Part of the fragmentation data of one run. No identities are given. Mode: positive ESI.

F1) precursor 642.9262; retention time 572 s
MZ: [57.069,139.074,169.121,419.254,458.305,516.309,620.400,625.429,640.812,642.924]
i: [1,2,3,1,1,5,2,2,1,100]

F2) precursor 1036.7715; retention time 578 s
MZ: [45.032,426.685,459.083,650.428,966.892,1019.725,1030.749,1031.225,1033.157,1036.772]
i: [7,2,2,6,18,5,3,2,2,100]

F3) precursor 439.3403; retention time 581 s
MZ: [57.069,86.996,348.201]
i: [100,25,41]

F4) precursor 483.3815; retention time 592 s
MZ: [43.053,186.221,231.085,323.227,483.380]
i: [26,100,14,19,17]

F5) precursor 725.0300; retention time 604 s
MZ: [59.048,81.029,102.091,115.111,173.153,214.154,289.236,675.459,716.518,725.030]
i: [16,11,4,5,6,3,3,2,6,100]

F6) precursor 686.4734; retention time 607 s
MZ: [99.115,164.008,223.063,281.049,355.070,356.074,371.104,545.451,643.426,686.472]
i: [13,29,25,14,24,10,20,11,41,100]

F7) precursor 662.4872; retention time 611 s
MZ: [57.032,102.090,271.212,461.278,496.338,551.339,564.507,616.393,651.813,658.713]
i: [82,100,60,31,41,15,16,11,17,21]

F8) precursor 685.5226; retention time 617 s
MZ: [60.044,117.092,305.867,371.105,427.322,445.121,488.332,680.471,680.994,685.519]
i: [6,9,8,4,7,6,5,6,6,100]

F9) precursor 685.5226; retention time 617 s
MZ: [57.032,59.049,60.052,61.047,81.029,88.047,175.132,289.142,389.252,685.522]
i: [4,8,4,5,4,7,10,3,3,100]

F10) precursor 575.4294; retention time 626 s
MZ: [57.071,85.099,188.078,238.969,291.194,323.218,430.234,575.430]
i: [15,70,16,5,100,20,9,39]

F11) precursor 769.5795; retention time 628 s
MZ: [57.032,59.048,117.088,199.167,233.179,297.166,389.402,442.326,447.288,769.577]
i: [3,28,3,6,2,12,4,9,5,100]

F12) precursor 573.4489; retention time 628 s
MZ: [102.090,330.380,381.261,539.164,554.366,554.434,573.451]
i: [67,8,12,4,68,2,100]

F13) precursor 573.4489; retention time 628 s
MZ: [107.083,119.086,163.146,186.220,197.076,220.046,317.210,472.368,570.098,573.450]
i: [8,9,12,9,25,9,19,11,5,100]

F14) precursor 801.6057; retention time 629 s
MZ: [243.234,619.353,645.458,660.638,745.845,783.632,796.338,796.425,801.604]
i: [5,3,5,2,1,3,1,1,100]

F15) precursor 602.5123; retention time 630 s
MZ: [59.049,73.047,127.111,295.078,319.192,320.255,388.290,602.512]
i: [16,8,4,5,7,100,6,65]

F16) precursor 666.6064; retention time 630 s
MZ: [60.044,102.090,186.221,212.266,473.529,473.568,525.479,526.083,631.496,666.607]
i: [100,15,46,15,45,12,76,9,21,82]

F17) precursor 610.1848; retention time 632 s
MZ: [60.044,73.046,147.065,221.084,266.999,281.050,355.004,355.070,415.038,610.182]
i: [8,9,7,37,10,22,4,100,6,11]

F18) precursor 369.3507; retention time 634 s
MZ: [121.101,135.119,149.130,217.193,257.229,259.240,288.044,317.213,367.671,369.352]
i: [7,11,46,13,4,15,3,15,6,100]

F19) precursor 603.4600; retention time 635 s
MZ: [57.032,91.053,291.195,311.258,335.239,375.251,453.001,508.313,563.387,603.460]
i: [5,2,3,3,4,3,4,2,2,100]

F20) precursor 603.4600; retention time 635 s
MZ: [135.116,195.058,211.201,291.199,305.203,308.189,321.201,321.241,376.253,603.459]
i: [14,14,23,12,13,10,11,45,14,100]

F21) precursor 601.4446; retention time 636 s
MZ: [256.233,347.292,530.500,567.486,567.938,593.413,597.777,597.942,601.443]
i: [4,5,2,8,2,1,1,1,100]

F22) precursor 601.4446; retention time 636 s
MZ: [291.191,292.182,321.028,345.241,345.311,432.840,601.443]
i: [3,6,5,100,4,6,31]

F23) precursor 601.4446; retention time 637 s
MZ: [59.058,69.913,566.477,574.132,584.489,598.204,601.443]
i: [1,9,4,1,4,2,100]

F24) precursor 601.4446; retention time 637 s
MZ: [42.038,195.139,291.193,314.277,345.659,346.197,507.783,563.371,583.428,601.444]
i: [2,6,2,4,6,12,2,2,3,100]

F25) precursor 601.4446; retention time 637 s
MZ: [99.088,122.031,137.132,291.192,345.235,411.313,601.445]
i: [2,7,13,32,52,8,100]

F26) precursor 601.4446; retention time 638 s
MZ: [300.226,371.238,500.821,525.853,566.529,572.907,598.215,599.046,599.523,601.442]
i: [12,3,13,5,7,7,10,3,4,100]

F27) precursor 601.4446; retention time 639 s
MZ: [323.255,345.241,373.199,407.223,598.357,601.444]
i: [3,5,6,8,3,100]

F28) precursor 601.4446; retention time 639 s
MZ: [291.191,316.279,438.287,438.387,513.429,598.457]
i: [40,4,100,4,6,21]

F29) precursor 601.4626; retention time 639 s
MZ: [57.033,57.053,186.107,233.175,253.210,300.265,411.285,457.373,541.517,598.026]
i: [100,9,4,73,22,19,29,24,27,10]

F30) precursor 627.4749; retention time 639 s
MZ: [117.088,167.167,248.170,344.225,567.436,582.234,609.447]
i: [57,82,62,48,40,8,100]

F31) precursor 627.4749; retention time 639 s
MZ: [59.060,101.072,117.092,340.288,345.239,489.319,592.502,625.041]
i: [96,28,10,46,27,88,100,47]

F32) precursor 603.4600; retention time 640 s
MZ: [282.278,291.193,292.194,319.225,321.245,347.217,468.310,585.441,601.547,603.457]
i: [11,21,19,15,14,44,6,9,7,100]

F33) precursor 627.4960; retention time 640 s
MZ: [88.074,295.298,313.272,317.214,341.360,555.471,574.488,592.503,621.692,627.492]
i: [74,25,19,24,8,6,7,20,8,100]

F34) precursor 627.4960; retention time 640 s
MZ: [60.044,83.083,150.999,248.208,354.406,399.252,542.863,606.045,627.495]
i: [27,71,29,59,4,6,10,6,100]

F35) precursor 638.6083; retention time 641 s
MZ: [57.069,60.052,61.047,81.068,88.076,123.117,283.262,311.295,312.300,339.292]
i: [5,13,10,6,8,9,96,100,21,4]

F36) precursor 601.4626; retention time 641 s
MZ: [319.283,402.939,409.239,501.402,550.059,598.238]
i: [16,100,70,39,25,28]

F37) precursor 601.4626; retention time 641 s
MZ: [81.032,234.190,291.197,317.207,327.249,354.266,367.360,455.262,466.989,566.489]
i: [54,95,95,81,100,80,52,66,36,41]

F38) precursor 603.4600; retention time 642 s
MZ: [57.043,71.085,95.083,111.079,221.225,277.174,291.190,319.228,347.215,603.458]
i: [26,13,18,13,9,23,62,11,11,100]

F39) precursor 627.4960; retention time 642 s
MZ: [101.856,329.296,345.242,353.807,433.308,592.487,593.623,610.412,627.496]
i: [8,20,1,4,12,5,3,3,100]

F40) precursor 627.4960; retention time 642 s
MZ: [59.048,186.218,314.273,328.258,340.292,407.202,566.408,592.502,614.364,627.497]
i: [53,12,11,17,14,6,6,19,9,100]

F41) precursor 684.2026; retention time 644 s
MZ: [73.046,147.064,207.032,221.083,266.999,281.053,324.986,341.017,355.070,400.985]
i: [88,32,29,47,62,14,9,100,20,10]

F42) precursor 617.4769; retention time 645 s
MZ: [88.083,125.956,186.222,305.208,310.240,319.223,328.289,515.351,525.013,617.471]
i: [6,2,25,11,7,41,19,12,3,100]

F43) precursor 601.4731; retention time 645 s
MZ: [101.072,548.478]
i: [100,41]

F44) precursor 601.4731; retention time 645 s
MZ: [117.090,119.085,155.104,217.194,319.228,371.238,467.309,513.429,566.481,601.477]
i: [51,46,36,79,18,13,15,14,9,100]

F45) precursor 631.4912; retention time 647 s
MZ: [71.085,83.087,127.115,313.274,313.798,319.223,375.251,455.276,557.428,631.490]
i: [11,13,7,11,9,29,14,18,5,100]

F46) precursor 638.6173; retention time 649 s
MZ: [60.044,97.102,102.091,103.094,111.079,194.155,209.076,282.279,283.262,311.295]
i: [100,3,13,4,6,4,4,11,22,32]

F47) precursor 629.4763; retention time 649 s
MZ: [89.059,272.162,450.650,453.398,474.328,482.037,611.463,626.343,627.416,629.477]
i: [10,15,7,5,3,7,5,2,2,100]

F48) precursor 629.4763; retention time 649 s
MZ: [69.031,97.066,109.100,121.099,123.117,137.036,281.177,293.211,345.242,629.481]
i: [36,13,100,23,42,15,38,72,19,99]

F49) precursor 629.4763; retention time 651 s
MZ: [88.073,239.201,355.274,569.446,588.825,594.482,594.516,601.541,626.156,629.476]
i: [16,9,5,3,9,1,4,4,1,100]

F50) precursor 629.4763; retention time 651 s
MZ: [93.069,227.161,252.270,257.249,347.802,373.186,373.236,474.334,629.480]
i: [29,30,55,44,20,14,46,2,100]

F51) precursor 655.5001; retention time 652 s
MZ: [217.194,355.242,620.524]
i: [48,51,100]

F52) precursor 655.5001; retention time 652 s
MZ: [46.065,92.057,115.078,124.919,263.236,269.211,332.214,563.384,602.514,655.490]
i: [51,70,33,7,56,53,48,44,25,100]

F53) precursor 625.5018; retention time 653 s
MZ: [102.090,175.131,186.220,283.260,351.284,590.485,591.494,607.053,608.501,625.503]
i: [13,6,7,5,5,4,8,2,5,100]

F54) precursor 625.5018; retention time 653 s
MZ: [60.044,67.053,95.087,101.069,109.099,316.736,369.223,496.270,621.795,625.501]
i: [14,7,2,7,6,1,4,10,5,100]

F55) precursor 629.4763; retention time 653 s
MZ: [46.065,59.048,119.128,133.085,335.258,439.314,529.404,555.478,626.240,629.475]
i: [3,22,3,22,5,4,9,16,6,100]

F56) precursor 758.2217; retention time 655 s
MZ: [221.083,223.063,281.050,341.015,355.070,415.036,429.088,430.083,503.106,758.220]
i: [41,12,100,18,30,27,75,8,37,83]

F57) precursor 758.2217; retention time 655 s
MZ: [73.046,147.065,207.033,221.083,281.051,326.965,339.040,341.017,355.070,415.038]
i: [59,30,64,50,100,35,12,68,26,14]

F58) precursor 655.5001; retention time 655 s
MZ: [60.044,117.090,127.075,127.095,576.669,607.835,620.523,624.781,652.276]
i: [100,37,74,5,62,19,57,16,6]

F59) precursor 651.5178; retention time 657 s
MZ: [59.059,60.044,74.059,137.095,296.904,436.385,537.376,559.440,648.279,651.516]
i: [7,13,13,8,4,3,6,5,3,100]

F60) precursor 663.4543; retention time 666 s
MZ: [57.069,327.077,383.140,439.202,440.204,495.264,496.269,551.328]
i: [20,6,19,44,3,100,4,12]

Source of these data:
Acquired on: 6545 Q-TOF LC/MS
Run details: run type: blank
Project: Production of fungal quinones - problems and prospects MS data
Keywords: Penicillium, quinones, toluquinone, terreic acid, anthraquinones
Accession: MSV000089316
